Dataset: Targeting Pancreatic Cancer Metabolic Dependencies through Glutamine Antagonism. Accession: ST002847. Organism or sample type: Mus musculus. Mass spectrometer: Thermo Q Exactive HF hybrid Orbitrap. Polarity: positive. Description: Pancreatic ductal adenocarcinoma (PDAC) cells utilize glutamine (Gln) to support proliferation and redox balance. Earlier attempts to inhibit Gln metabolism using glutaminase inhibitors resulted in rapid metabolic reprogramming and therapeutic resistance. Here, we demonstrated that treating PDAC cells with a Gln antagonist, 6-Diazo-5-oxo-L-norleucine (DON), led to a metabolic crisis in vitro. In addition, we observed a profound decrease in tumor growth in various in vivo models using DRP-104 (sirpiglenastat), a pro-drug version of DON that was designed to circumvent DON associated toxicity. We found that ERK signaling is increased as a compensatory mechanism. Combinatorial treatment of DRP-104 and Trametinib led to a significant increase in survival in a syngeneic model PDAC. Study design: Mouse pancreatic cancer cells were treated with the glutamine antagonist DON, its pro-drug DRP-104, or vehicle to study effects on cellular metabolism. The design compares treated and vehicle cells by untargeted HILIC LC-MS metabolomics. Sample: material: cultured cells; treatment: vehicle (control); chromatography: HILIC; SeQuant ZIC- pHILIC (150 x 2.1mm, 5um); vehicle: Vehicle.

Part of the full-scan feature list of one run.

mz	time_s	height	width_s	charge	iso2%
515.4111	130	3.4e4	108	1	-
396.1674	130	3.3e4	7	-	-
211.9826	130	3.3e4	7	-	-
318.1692	130	3.2e4	7	-	-
257.1641	130	3.1e4	16	-	-
838.5570	131	9.4e4	14	1	-
367.3198	131	8.6e4	17	-	-
766.5572	131	8.2e4	4	-	-
237.9107	131	5.6e4	96	-	-
244.1903	131	3.4e4	118	-	-
315.2998	131	3.1e4	114	-	-
280.1210	131	3.1e4	9	-	-
385.2725	133	2.0e5	12	1	-
337.2730	133	1.4e5	14	-	-
605.5498	133	1.4e5	18	1	-
863.5620	133	1.3e5	11	-	-
887.5622	133	1.2e5	17	-	-
812.5412	133	9.2e4	18	1	-
599.5016	133	9.1e4	15	-	-
814.5581	133	8.5e4	17	1	-
775.5461	133	8.5e4	12	1	-
885.5458	133	8.0e4	12	1	-
816.5731	133	7.6e4	14	1	-
655.5645	133	6.9e4	20	-	-
575.5021	134	2.3e5	13	1	-
906.6038	134	2.2e5	12	1	28
631.5652	134	1.7e5	11	1	-
78.0478	134	1.6e5	8	-	-
520.5073	134	1.5e5	33	-	-
902.5737	134	1.3e5	13	1	-
518.4918	134	1.1e5	23	-	-
613.5543	134	7.5e4	15	-	-
700.5701	134	7.3e4	20	-	-
549.4861	134	6.3e4	9	-	-
243.1488	134	4.0e4	25	-	-
538.5179	137	2.4e5	32	1	-
836.6138	137	2.2e5	49	-	-
801.6534	137	2.0e5	30	-	-
121.9525	137	2.0e5	10	-	-
842.6610	137	1.7e5	38	1	25
